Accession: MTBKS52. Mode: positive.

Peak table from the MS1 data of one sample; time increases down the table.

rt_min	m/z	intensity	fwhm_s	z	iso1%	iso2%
6.95	128.955	5.4e1	21	-	-	-
6.96	117.931	7.1e0	7	-	-	-
6.96	139.026	6.1e0	6	-	-	-
6.97	102.023	1.1e1	5	-	-	-
6.98	112.517	5.1e0	7	-	-	-
6.99	112.964	1.8e1	6	-	-	-
7.00	111.987	2.3e1	5	-	-	-
7.00	169.977	2.0e1	5	-	-	-
7.02	114.978	1.0e1	9	-	-	-
7.02	113.017	5.1e0	4	-	-	-
7.03	258.879	1.1e1	8	-	-	-
7.04	145.937	9.1e0	6	-	-	-
7.04	141.961	4.4e1	11	-	-	-
7.04	117.938	9.1e0	4	-	-	-
7.04	127.973	5.1e0	3	-	-	-
7.06	137.995	6.1e0	5	-	-	-
7.07	497.111	3.3e1	8	-	-	-
7.08	112.019	3.5e1	37	-	-	-
7.08	111.523	1.0e1	4	-	-	-
7.09	332.067	4.7e1	3	-	-	-
7.09	236.924	9.1e0	5	-	-	-
7.09	102.095	9.1e0	8	-	-	-
7.09	110.019	1.8e1	6	-	-	-
7.09	159.963	1.5e1	16	-	-	-
7.09	142.963	8.7e0	4	-	-	-
7.09	185.982	7.6e0	3	-	-	-
7.10	111.991	2.5e1	4	-	-	-
7.11	117.941	8.6e0	7	-	-	-
7.12	549.089	2.5e1	5	-	-	-
7.13	332.075	4.8e1	4	-	-	-
7.13	117.962	9.1e0	7	-	-	-
7.14	549.104	2.4e1	6	-	-	-
7.14	529.119	1.3e1	6	-	-	-
7.15	844.150	3.5e1	6	-	-	-
7.15	681.373	1.0e1	3	-	-	-
7.15	140.988	6.1e0	5	-	-	-
7.15	374.266	5.2e1	5	-	-	-
7.15	360.257	4.3e1	6	-	-	-
7.15	169.972	1.0e1	7	-	-	-
7.15	308.070	9.1e0	5	-	-	-
7.15	839.200	7.1e0	7	-	-	-
7.16	257.181	2.0e1	4	-	-	-
7.16	145.933	9.1e0	4	-	-	-
7.16	708.320	9.1e0	3	-	-	-
7.18	266.051	5.1e1	7	-	-	-
7.18	713.320	2.9e1	5	-	-	-
7.18	139.991	1.4e1	4	-	-	-
7.18	213.144	1.3e1	5	-	-	-
7.18	133.107	1.3e1	5	-	-	-
7.18	145.929	1.0e1	8	-	-	-
7.19	515.116	5.0e1	4	-	-	-
7.19	149.134	3.2e1	6	-	-	-
7.19	159.119	2.1e1	5	-	-	-
7.19	235.166	1.6e1	5	-	-	-
7.19	114.973	1.2e1	3	-	-	-
7.19	386.132	1.0e1	4	-	-	-
7.19	107.094	9.5e0	3	-	-	-
7.19	182.973	9.1e0	2	-	-	-
7.20	353.213	1.8e1	3	-	-	-
7.20	177.121	1.4e1	2	-	-	-
7.21	498.107	1.3e1	7	-	-	-
7.22	100.015	6.1e0	4	-	-	-
7.23	141.961	4.1e1	5	-	-	-
7.24	159.965	1.5e1	5	-	-	-
7.24	112.523	7.1e0	4	-	-	-
7.25	100.512	1.3e1	12	-	-	-
7.25	661.252	6.1e0	5	-	-	-
7.26	558.112	5.1e0	4	-	-	-
7.26	863.154	5.1e0	4	-	-	-
7.28	111.985	2.5e1	6	-	-	-
7.28	241.876	1.3e1	6	-	-	-
7.29	158.002	1.5e1	5	-	-	-
7.30	186.956	4.2e1	12	-	-	-
7.31	110.021	2.4e1	23	-	-	-
7.31	169.970	1.7e1	4	-	-	-
7.31	112.959	1.4e1	4	-	-	-
7.32	112.019	3.1e1	19	-	-	-
7.33	159.963	1.3e1	7	-	-	-
7.33	125.955	4.9e0	6	-	-	-
7.34	116.972	6.5e0	4	-	-	-
7.35	141.960	4.6e1	8	-	-	-
7.35	135.080	6.1e0	3	-	-	-
7.36	130.005	1.0e1	4	-	-	-
7.36	101.076	7.1e0	12	-	-	-
7.37	115.968	1.9e1	7	-	-	-
7.37	549.109	7.1e0	3	-	-	-
7.37	140.987	5.1e0	4	-	-	-
7.37	139.018	7.1e0	5	-	-	-
7.37	143.039	5.1e0	5	-	-	-
7.37	515.117	5.1e0	5	-	-	-
7.38	100.021	6.1e0	2	-	-	-
7.39	127.044	7.1e0	3	-	-	-
7.41	113.017	6.8e0	4	-	-	-
7.42	401.148	1.6e1	6	-	-	-
7.42	100.017	5.1e0	2	-	-	-
7.46	112.960	1.7e1	4	-	-	-
7.47	115.967	1.6e1	4	-	-	-
7.47	184.980	1.0e1	6	-	-	-
7.48	114.975	1.6e1	4	-	-	-
7.48	138.985	8.1e0	3	-	-	-
